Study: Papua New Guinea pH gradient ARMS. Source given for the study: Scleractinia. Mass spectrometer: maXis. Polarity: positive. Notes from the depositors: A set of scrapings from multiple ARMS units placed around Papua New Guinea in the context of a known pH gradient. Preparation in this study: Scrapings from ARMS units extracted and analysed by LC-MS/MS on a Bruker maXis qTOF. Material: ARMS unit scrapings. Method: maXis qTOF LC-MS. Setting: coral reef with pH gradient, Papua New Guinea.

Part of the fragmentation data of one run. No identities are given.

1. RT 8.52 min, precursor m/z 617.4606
> 91.0585 12,
> 151.0722 13,
> 158.9586 9,
> 173.0901 17,
> 174.0734 14,
> 226.9501 12,
> 243.0442 11,
> 254.0567 11,
> 254.1709 12,
> 261.1285 12,
> 305.1876 14,
> 311.1373 12,
> 319.1679 10,
> 327.2252 15,
> 339.2832 9,
> 391.2304 11,
> 393.3038 12,
> 396.8878 11,
> 415.2466 10,
> 423.2417 14,
> 521.2462 11,
> 549.3223 10,
> 551.3392 15,
> 555.2294 11,
> 557.3417 9,
> 615.3649 20,
> 615.4897 11,
> 617.4598 100

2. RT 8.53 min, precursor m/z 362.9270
> 90.9788 7,
> 113.1294 14,
> 116.0544 13,
> 158.9621 100,
> 159.0289 7,
> 182.0855 11,
> 195.1125 14,
> 209.1072 15,
> 211.2105 13,
> 225.1696 12,
> 226.9503 30,
> 252.0811 13,
> 283.1306 11,
> 313.2366 14,
> 315.2193 9,
> 317.9282 6,
> 319.1928 11,
> 321.2263 9,
> 347.9972 6,
> 351.1229 9,
> 351.1602 14,
> 361.2343 11,
> 361.2938 15

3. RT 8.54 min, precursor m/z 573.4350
> 147.1183 6,
> 182.0476 4,
> 186.9104 4,
> 200.9516 4,
> 226.9377 3,
> 230.1570 3,
> 233.9192 3,
> 236.9209 3,
> 282.2768 4,
> 297.0301 3,
> 301.2043 4,
> 340.2034 7,
> 373.1890 3,
> 375.2873 3,
> 380.1842 4,
> 386.2463 4,
> 388.1849 4,
> 405.3051 5,
> 421.1268 3,
> 421.1840 5,
> 439.1971 4,
> 471.2299 3,
> 481.3280 4,
> 510.3662 4,
> 511.3419 4,
> 570.8783 3,
> 571.4301 3,
> 573.4333 100

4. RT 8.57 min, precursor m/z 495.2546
> 107.0878 7,
> 158.9618 12,
> 184.8880 10,
> 196.1300 7,
> 202.9415 6,
> 225.0811 6,
> 226.9453 9,
> 236.1515 7,
> 249.1745 10,
> 257.1797 9,
> 293.1491 100,
> 294.1496 24,
> 325.1133 8,
> 330.2650 7,
> 352.0946 8,
> 354.2452 6,
> 363.1860 6,
> 383.1245 15,
> 385.2321 9,
> 407.2006 9,
> 421.1493 7,
> 435.3495 7,
> 454.3214 6,
> 478.3961 7,
> 492.4536 8,
> 493.2709 7,
> 493.4124 6,
> 495.2509 13

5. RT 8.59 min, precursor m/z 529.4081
> 107.9675 10,
> 144.9251 10,
> 148.0007 12,
> 158.9609 12,
> 166.1310 9,
> 191.1049 16,
> 200.9557 12,
> 209.9568 10,
> 227.0967 9,
> 228.1146 12,
> 273.1039 9,
> 282.0663 9,
> 305.2289 9,
> 313.1728 9,
> 327.2212 13,
> 351.8687 9,
> 353.2476 10,
> 355.2553 11,
> 378.2698 11,
> 390.7616 9,
> 394.2946 11,
> 395.3306 9,
> 402.0663 11,
> 415.2825 12,
> 485.3536 12,
> 525.5436 10,
> 527.3656 9,
> 529.4068 100

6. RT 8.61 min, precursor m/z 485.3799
> 107.0845 5,
> 113.0576 4,
> 129.9863 7,
> 164.9587 5,
> 205.0124 7,
> 206.0881 5,
> 215.1365 5,
> 240.1461 7,
> 295.1442 4,
> 341.2479 4,
> 343.1623 7,
> 353.2449 3,
> 357.1270 5,
> 401.2978 6,
> 479.1621 3,
> 482.4438 3,
> 483.3403 5,
> 483.3709 3,
> 483.5328 6,
> 485.3832 100

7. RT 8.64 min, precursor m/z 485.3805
> 149.0872 10,
> 158.9607 5,
> 167.0349 8,
> 191.8812 8,
> 200.9483 9,
> 242.8916 8,
> 249.1691 6,
> 258.1198 9,
> 288.1078 8,
> 291.2240 9,
> 293.9167 5,
> 323.2296 6,
> 347.6548 3,
> 361.3047 5,
> 375.2677 7,
> 381.6910 7,
> 385.2336 5,
> 423.2733 4,
> 437.2510 5,
> 441.2762 8,
> 443.3005 8,
> 482.4722 6,
> 482.5116 6,
> 483.2507 9,
> 483.3375 7,
> 485.3831 100

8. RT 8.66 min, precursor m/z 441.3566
> 100.8671 9,
> 107.0882 9,
> 140.0786 9,
> 221.0875 7,
> 229.0743 10,
> 251.1713 11,
> 256.2624 8,
> 266.1658 5,
> 291.2004 8,
> 299.1328 9,
> 305.1522 8,
> 307.2068 9,
> 315.1197 7,
> 357.1406 5,
> 357.2046 7,
> 382.1346 12,
> 385.2260 9,
> 399.2695 12,
> 401.1846 8,
> 410.0910 4,
> 411.3252 8,
> 412.2339 6,
> 417.2800 5,
> 420.2979 6,
> 439.2970 8,
> 441.3536 100

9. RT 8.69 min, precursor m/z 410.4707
> 113.9371 13,
> 158.1864 10,
> 169.1017 13,
> 175.0881 15,
> 184.1967 11,
> 185.0485 14,
> 213.1176 12,
> 215.0190 14,
> 223.1431 9,
> 236.1496 6,
> 251.1777 13,
> 255.2059 11,
> 263.1226 9,
> 277.1642 8,
> 279.1956 10,
> 280.2042 18,
> 340.2401 9,
> 343.2238 10,
> 408.2272 14,
> 408.3680 14,
> 410.4688 100

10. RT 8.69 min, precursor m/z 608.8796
> 90.9786 19,
> 129.9813 16,
> 145.0976 16,
> 171.0978 15,
> 173.0741 17,
> 193.1129 17,
> 200.9514 100,
> 226.9573 20,
> 227.0246 17,
> 243.9413 15,
> 263.1710 16,
> 266.9848 17,
> 267.1767 18,
> 268.9372 17,
> 293.1492 17,
> 309.2360 16,
> 336.9268 15,
> 339.1942 28,
> 341.2320 14,
> 353.2362 21,
> 364.2163 17,
> 404.9246 17,
> 408.8910 18,
> 420.9798 14,
> 500.3086 18,
> 501.1681 15,
> 523.2418 16,
> 539.3060 17

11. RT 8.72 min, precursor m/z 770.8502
> 123.1155 13,
> 158.9758 23,
> 184.0870 20,
> 226.9473 100,
> 227.9521 12,
> 294.9369 22,
> 309.2369 13,
> 353.2885 17,
> 355.2438 13,
> 362.9266 61,
> 364.9134 17,
> 385.2377 17,
> 386.2618 12,
> 407.1341 17,
> 430.9131 30,
> 439.3137 22,
> 444.2707 12,
> 451.3207 15,
> 475.2778 12,
> 487.2185 21,
> 488.8761 13,
> 498.9122 12,
> 507.1996 16,
> 514.2350 16,
> 611.4494 16,
> 661.3774 18,
> 685.4484 12,
> 761.8405 12

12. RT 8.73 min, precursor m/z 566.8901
> 107.0841 11,
> 125.0552 12,
> 128.9508 14,
> 129.9834 12,
> 133.0692 18,
> 137.0938 15,
> 158.1562 10,
> 158.9680 20,
> 165.0884 15,
> 200.9427 12,
> 209.0779 13,
> 223.1696 15,
> 226.9504 100,
> 241.1951 10,
> 247.0938 11,
> 259.1408 12,
> 268.9131 16,
> 302.2178 11,
> 337.9272 12,
> 338.1907 14,
> 357.1780 10,
> 427.2872 11,
> 428.2504 11,
> 497.3521 10,
> 533.2587 12,
> 541.3548 10,
> 565.2405 10,
> 565.2851 15

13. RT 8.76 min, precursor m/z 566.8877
> 158.9589 15,
> 183.0689 8,
> 201.1653 9,
> 226.9505 100,
> 249.0556 11,
> 269.8566 8,
> 277.1899 8,
> 294.9376 15,
> 322.1851 8,
> 362.9201 28,
> 363.9191 8,
> 367.8973 8,
> 375.2438 7,
> 387.2981 7,
> 430.1463 9,
> 430.9083 16,
> 437.1919 9,
> 461.3400 8,
> 498.1416 14,
> 499.3728 8,
> 500.2627 8,
> 503.3879 7,
> 529.4637 10,
> 547.3671 8,
> 551.3554 8,
> 552.4073 9,
> 564.4091 7,
> 565.2865 9

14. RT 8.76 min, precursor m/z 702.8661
> 158.9604 17,
> 226.9191 19,
> 226.9497 100,
> 228.9502 15,
> 265.1596 19,
> 289.8970 15,
> 294.9415 44,
> 341.2384 14,
> 362.9277 67,
> 363.0988 15,
> 376.1041 19,
> 393.1954 17,
> 393.3099 15,
> 415.2731 19,
> 430.8483 16,
> 430.9143 20,
> 451.2435 14,
> 452.2925 13,
> 459.2393 13,
> 554.3362 17,
> 569.3085 20,
> 624.3666 14,
> 632.2285 14,
> 638.1572 15,
> 654.8356 14,
> 657.4202 20,
> 685.4434 18,
> 700.5698 16

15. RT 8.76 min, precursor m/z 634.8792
> 109.0991 8,
> 135.0737 9,
> 158.9616 16,
> 171.1207 11,
> 173.1312 8,
> 194.9337 9,
> 226.9479 100,
> 277.1469 12,
> 290.2462 8,
> 294.9389 8,
> 304.2690 10,
> 306.2057 9,
> 308.2499 8,
> 341.2825 8,
> 353.2913 13,
> 404.3589 8,
> 434.8854 10,
> 483.2454 8,
> 515.3265 11,
> 569.3323 8,
> 587.4288 8,
> 598.3986 28,
> 598.8773 11,
> 598.9504 9,
> 599.4000 12,
> 599.9249 9,
> 631.4495 8,
> 632.4036 8

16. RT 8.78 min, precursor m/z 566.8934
> 119.0858 18,
> 135.1179 12,
> 158.9614 64,
> 200.9343 15,
> 226.9496 100,
> 227.9617 13,
> 247.1439 18,
> 251.1775 12,
> 255.1961 13,
> 284.1689 14,
> 291.1527 12,
> 293.1495 16,
> 294.9378 13,
> 297.1705 12,
> 358.2207 14,
> 362.9219 15,
> 363.2519 18,
> 364.1407 15,
> 365.1091 12,
> 366.9024 13,
> 379.2415 12,
> 455.2441 17,
> 469.3477 14,
> 489.2587 13,
> 507.2363 14,
> 536.2825 12,
> 547.4426 13,
> 563.4980 15

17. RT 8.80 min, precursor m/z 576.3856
> 166.0847 5,
> 200.9497 6,
> 203.0984 5,
> 205.0715 5,
> 226.9407 5,
> 274.1573 6,
> 294.9383 5,
> 300.8945 6,
> 307.1261 5,
> 330.9035 5,
> 341.2222 6,
> 353.9060 7,
> 362.9238 6,
> 363.1611 5,
> 363.9201 5,
> 375.2487 5,
> 377.2678 5,
> 397.2352 5,
> 430.3663 5,
> 430.9197 7,
> 444.2876 6,
> 478.2547 5,
> 517.4897 7,
> 556.4953 5,
> 569.3007 6,
> 573.4398 6,
> 574.5074 7,
> 576.3890 100

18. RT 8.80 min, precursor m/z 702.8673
> 148.1169 16,
> 158.9630 13,
> 226.9497 100,
> 227.9552 24,
> 294.9346 13,
> 300.1251 15,
> 309.0830 13,
> 325.7323 15,
> 361.1765 15,
> 362.9234 34,
> 374.2085 17,
> 375.2834 16,
> 383.1353 16,
> 394.3379 14,
> 395.2276 18,
> 397.2384 56,
> 398.2460 27,
> 399.3810 36,
> 404.3521 15,
> 404.9005 15,
> 407.2306 13,
> 415.2743 17,
> 416.2807 15,
> 490.3514 16,
> 498.8984 14,
> 569.2247 14,
> 600.3508 13,
> 670.9471 16

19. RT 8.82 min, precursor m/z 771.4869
> 158.9630 5,
> 173.0292 5,
> 222.1384 5,
> 226.9496 14,
> 227.9487 6,
> 249.0966 5,
> 264.9200 4,
> 280.8602 4,
> 285.1115 9,
> 342.2540 4,
> 351.9387 5,
> 358.2654 5,
> 362.9232 13,
> 363.9155 4,
> 395.2175 13,
> 395.2623 5,
> 396.2181 11,
> 397.2381 100,
> 398.2419 38,
> 399.2391 12,
> 429.1194 5,
> 430.9088 13,
> 512.2772 6,
> 609.9009 5,
> 619.4336 5,
> 636.4042 5,
> 670.3890 4,
> 769.2750 7

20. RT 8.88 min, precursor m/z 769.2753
> 184.0719 20,
> 191.1028 18,
> 226.9504 52,
> 278.9706 24,
> 294.9394 27,
> 298.0268 17,
> 319.9335 17,
> 354.1658 17,
> 361.0417 18,
> 362.9225 47,
> 379.3053 18,
> 383.0666 18,
> 387.1284 18,
> 420.9120 22,
> 423.3323 17,
> 426.8369 17,
> 427.1994 17,
> 430.9122 38,
> 459.2208 100,
> 460.2278 28,
> 490.2344 24,
> 498.8931 24,
> 566.8789 25,
> 765.4587 28,
> 766.6238 22,
> 767.4503 23,
> 767.5452 17,
> 769.2805 63

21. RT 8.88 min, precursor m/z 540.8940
> 144.0739 17,
> 150.1249 14,
> 158.9765 18,
> 183.9787 15,
> 200.9539 100,
> 227.1095 11,
> 233.2084 16,
> 242.9331 10,
> 265.2002 12,
> 268.9373 11,
> 269.9402 10,
> 328.2852 10,
> 335.1505 11,
> 336.9279 65,
> 337.9179 10,
> 339.1981 9,
> 341.2480 13,
> 404.9203 9,
> 415.3002 14,
> 459.2152 14,
> 476.3912 13,
> 503.3824 11,
> 510.3422 27,
> 510.8473 14,
> 511.3394 12,
> 512.7940 10,
> 537.6068 14,
> 539.3220 11

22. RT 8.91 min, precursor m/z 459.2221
> 111.0026 7,
> 112.0111 13,
> 113.0200 12,
> 126.0267 12,
> 129.9883 8,
> 138.0605 6,
> 151.1064 12,
> 179.1063 10,
> 181.0931 9,
> 182.0827 7,
> 195.0956 7,
> 196.1089 7,
> 209.1133 100,
> 211.1207 12,
> 224.1359 59,
> 225.0905 22,
> 226.0937 9,
> 227.1203 7,
> 227.1514 8,
> 228.1238 6,
> 234.9704 25,
> 243.0988 16,
> 252.2042 8,
> 258.0705 7,
> 259.0802 12,
> 347.0952 40,
> 374.2398 7,
> 459.2190 28

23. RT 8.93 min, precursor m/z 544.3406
> 158.9660 11,
> 198.0198 13,
> 200.9485 16,
> 209.1301 10,
> 216.9438 9,
> 226.9410 9,
> 230.0516 9,
> 242.1544 8,
> 263.1293 12,
> 270.9737 8,
> 310.1444 11,
> 320.8541 10,
> 336.9296 9,
> 340.2043 11,
> 342.1779 14,
> 349.2717 9,
> 362.2788 9,
> 366.2973 9,
> 378.9207 11,
> 510.3462 100,
> 510.5867 11,
> 510.8435 68,
> 510.9240 9,
> 511.3499 24,
> 511.8481 19,
> 541.2959 10,
> 542.2965 10,
> 542.8342 11

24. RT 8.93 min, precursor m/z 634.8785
> 158.9640 22,
> 161.1288 10,
> 226.9506 100,
> 227.0909 11,
> 227.9555 8,
> 244.9155 9,
> 249.1100 11,
> 264.2702 8,
> 265.1282 8,
> 288.9197 10,
> 291.2552 13,
> 293.1638 11,
> 294.9356 9,
> 315.1338 12,
> 319.2140 9,
> 331.1284 11,
> 336.2690 12,
> 362.9219 9,
> 363.1957 10,
> 381.2060 10,
> 402.2343 8,
> 422.3698 9,
> 427.3046 11,
> 430.9127 12,
> 452.7304 13,
> 493.2783 10,
> 501.3603 9,
> 591.4561 9

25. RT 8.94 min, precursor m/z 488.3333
> 111.1188 1,
> 144.0780 2,
> 158.9572 1,
> 200.9500 3,
> 210.1297 1,
> 216.9184 3,
> 226.9766 1,
> 227.9521 1,
> 229.1013 1,
> 244.9431 1,
> 257.2478 1,
> 289.0850 1,
> 307.6884 1,
> 314.7453 1,
> 322.2644 1,
> 347.2840 1,
> 377.1100 2,
> 377.6620 1,
> 420.4897 1,
> 421.8702 1,
> 452.3021 1,
> 455.2655 1,
> 459.9230 1,
> 466.4291 1,
> 478.7159 1,
> 485.4190 1,
> 486.4148 1,
> 488.3337 100

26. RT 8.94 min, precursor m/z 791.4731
> 104.1066 9,
> 158.9608 9,
> 200.9428 10,
> 226.9505 12,
> 243.0809 8,
> 301.2190 10,
> 335.2328 8,
> 362.9222 11,
> 385.1830 12,
> 399.8701 7,
> 430.9053 8,
> 434.8864 7,
> 437.1763 8,
> 472.8814 9,
> 485.3576 9,
> 515.2651 7,
> 517.2775 8,
> 521.3359 8,
> 548.3046 7,
> 592.2830 8,
> 723.5682 8,
> 725.4538 8,
> 730.4960 9,
> 768.7333 8,
> 768.9430 9,
> 789.4995 13,
> 789.6020 7,
> 791.4720 100

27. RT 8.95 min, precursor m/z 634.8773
> 103.0413 13,
> 220.9307 16,
> 226.0929 11,
> 226.9514 100,
> 290.1587 10,
> 290.2502 14,
> 292.9384 16,
> 294.9361 21,
> 310.9506 11,
> 329.2458 27,
> 330.2468 13,
> 335.2474 13,
> 362.9265 51,
> 364.9219 12,
> 366.8987 14,
> 398.2600 16,
> 425.3027 11,
> 430.9019 20,
> 430.9608 10,
> 432.9173 12,
> 462.3419 14,
> 498.9071 13,
> 499.9033 10,
> 509.4083 10,
> 586.8418 14,
> 617.1780 11,
> 632.4694 11,
> 633.2986 11

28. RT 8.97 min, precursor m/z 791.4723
> 158.9627 15,
> 173.0917 17,
> 184.0663 17,
> 226.9509 24,
> 244.9142 15,
> 257.1798 15,
> 330.2580 16,
> 343.2002 18,
> 354.2641 15,
> 360.3225 15,
> 362.9308 17,
> 375.3204 15,
> 382.1915 18,
> 383.2895 15,
> 398.2174 21,
> 408.2416 17,
> 421.1740 20,
> 465.3320 15,
> 472.3562 18,
> 476.3092 15,
> 515.2696 28,
> 517.2664 24,
> 584.5229 18,
> 667.4743 16,
> 668.7141 19,
> 788.5518 45,
> 788.6004 15,
> 791.4706 100

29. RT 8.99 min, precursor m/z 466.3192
> 201.1796 1,
> 221.1168 1,
> 222.1420 1,
> 259.2272 1,
> 265.9772 1,
> 316.0138 1,
> 317.0818 2,
> 329.2439 7,
> 330.2458 3,
> 335.1705 1,
> 341.2057 1,
> 342.0848 2,
> 393.2590 1,
> 397.2332 1,
> 402.3130 1,
> 425.3474 1,
> 427.1512 1,
> 429.2092 6,
> 437.4921 1,
> 449.2676 1,
> 451.2820 1,
> 463.3085 1,
> 463.8104 1,
> 464.2712 2,
> 464.3154 2,
> 464.4315 1,
> 464.5650 2,
> 466.3192 100

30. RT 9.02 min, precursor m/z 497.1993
> 110.9930 3,
> 156.9998 3,
> 158.9635 27,
> 159.9712 4,
> 204.9592 10,
> 206.9541 4,
> 226.9549 12,
> 254.2753 4,
> 294.9348 3,
> 317.0838 48,
> 318.0876 20,
> 320.1283 3,
> 324.0930 4,
> 425.2897 3,
> 429.2099 100,
> 429.2855 5,
> 430.2148 29,
> 431.2056 9,
> 431.2423 4,
> 432.2155 6,
> 432.9426 3,
> 433.2077 3,
> 446.0600 3,
> 450.9069 3,
> 466.3333 3,
> 494.5518 3,
> 495.4729 3,
> 495.5791 3
